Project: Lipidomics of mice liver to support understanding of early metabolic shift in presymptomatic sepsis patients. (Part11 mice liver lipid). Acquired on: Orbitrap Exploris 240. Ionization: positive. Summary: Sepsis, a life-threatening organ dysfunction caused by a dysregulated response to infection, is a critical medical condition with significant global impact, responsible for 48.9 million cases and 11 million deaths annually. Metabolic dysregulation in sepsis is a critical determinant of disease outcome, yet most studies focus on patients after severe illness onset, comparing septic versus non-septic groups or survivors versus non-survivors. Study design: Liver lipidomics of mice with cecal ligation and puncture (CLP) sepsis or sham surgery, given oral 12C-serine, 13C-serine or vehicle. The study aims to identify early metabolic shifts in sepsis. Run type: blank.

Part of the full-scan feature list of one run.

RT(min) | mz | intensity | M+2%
16.36 | 855.815 | 4.9e5 | -
16.36 | 849.723 | 4.1e5 | -
16.36 | 913.894 | 2.9e5 | -
16.36 | 899.875 | 2.6e5 | -
16.36 | 512.416 | 2.4e5 | -
16.36 | 203.086 | 2.2e5 | -
16.37 | 796.739 | 7.7e5 | 27
16.37 | 614.484 | 2.3e5 | -
16.37 | 528.411 | 2.2e5 | -
16.38 | 852.801 | 3.9e5 | 43
16.38 | 824.768 | 2.5e5 | -
16.39 | 801.693 | 5.4e5 | 15
16.42 | 848.770 | 3.2e5 | -
16.42 | 822.754 | 2.8e5 | -
16.43 | 874.786 | 5.2e5 | 29
16.43 | 879.741 | 3.8e5 | 19
16.43 | 930.848 | 2.5e5 | -
16.43 | 905.757 | 2.4e5 | 26
16.43 | 895.715 | 2.4e5 | -
16.45 | 900.801 | 3.7e5 | -
16.50 | 815.710 | 3.4e5 | -
16.51 | 866.818 | 2.6e5 | -
16.52 | 810.755 | 4.8e5 | 20
16.68 | 824.770 | 9.5e5 | 16
16.68 | 829.725 | 6.4e5 | 21
16.68 | 881.757 | 4.4e5 | 15
16.68 | 845.699 | 3.4e5 | 24
16.68 | 855.741 | 2.7e5 | -
16.69 | 880.833 | 6.1e5 | 20
16.69 | 876.801 | 5.8e5 | -
16.69 | 850.785 | 4.1e5 | -
16.69 | 932.864 | 3.3e5 | 29
16.69 | 907.772 | 3.1e5 | 26
16.69 | 852.800 | 2.9e5 | -
16.69 | 866.817 | 2.7e5 | -
16.70 | 902.817 | 4.9e5 | -
16.70 | 958.880 | 2.6e5 | -
16.70 | 906.846 | 2.4e5 | -
16.70 | 897.730 | 2.2e5 | 29
16.83 | 894.848 | 4.0e5 | -
16.83 | 838.785 | 3.2e5 | 23
16.86 | 369.352 | 5.0e6 | 4
16.86 | 1333.322 | 5.0e6 | 44
16.86 | 1338.277 | 4.0e6 | 49
16.86 | 675.678 | 2.3e6 | 13
16.86 | 680.633 | 1.1e6 | 12
16.86 | 1332.316 | 6.7e5 | -
16.86 | 1354.251 | 6.7e5 | 53
16.86 | 696.607 | 4.8e5 | 18
16.86 | 1337.264 | 4.2e5 | -
16.86 | 1026.995 | 3.3e5 | 27
16.86 | 1316.296 | 3.2e5 | -
16.86 | 703.709 | 2.4e5 | -
16.87 | 700.596 | 3.1e5 | -
16.88 | 773.688 | 5.8e5 | -
16.95 | 852.801 | 5.6e5 | 18
16.95 | 908.864 | 3.8e5 | 19
16.96 | 857.757 | 3.4e5 | -
16.96 | 878.817 | 2.5e5 | -
16.96 | 873.731 | 2.2e5 | -
17.21 | 880.832 | 4.6e5 | 28
17.21 | 885.788 | 3.1e5 | 20
17.21 | 936.895 | 2.8e5 | -
17.44 | 908.864 | 2.7e5 | 28
19.10 | 338.342 | 2.2e5 | -
19.46 | 371.240 | 7.3e5 | -
19.47 | 723.535 | 2.4e5 | -
20.03 | 245.100 | 2.2e5 | -
20.21 | 228.105 | 9.2e5 | -
20.48 | 243.942 | 2.6e5 | -
20.69 | 721.580 | 4.1e5 | -
20.79 | 294.939 | 2.2e5 | -
20.91 | 484.384 | 2.2e5 | -
20.97 | 216.923 | 5.1e5 | -
20.97 | 420.885 | 2.7e5 | -
20.97 | 217.105 | 2.2e5 | -
20.98 | 388.394 | 2.7e6 | 5
20.98 | 360.363 | 1.4e6 | 4
20.98 | 304.300 | 3.4e5 | -
21.01 | 226.951 | 1.9e6 | -
21.01 | 272.944 | 5.2e5 | 15
21.01 | 295.957 | 3.8e5 | -
21.01 | 408.919 | 3.3e5 | -
21.01 | 612.881 | 2.3e5 | -
21.02 | 430.914 | 9.3e5 | -
21.02 | 362.926 | 6.3e5 | -
21.02 | 566.889 | 5.6e5 | -
21.02 | 702.864 | 3.6e5 | -
21.02 | 242.925 | 3.2e5 | -
21.02 | 838.840 | 2.4e5 | -
21.03 | 498.901 | 5.8e5 | -
21.03 | 634.876 | 4.7e5 | -
21.03 | 770.851 | 2.6e5 | -
21.03 | 492.884 | 2.5e5 | -
21.04 | 424.897 | 3.1e5 | -
21.04 | 628.859 | 2.3e5 | -
21.05 | 288.922 | 7.3e5 | -
21.12 | 379.014 | 2.2e5 | -
21.26 | 388.394 | 3.3e5 | -
21.39 | 379.014 | 2.4e5 | -
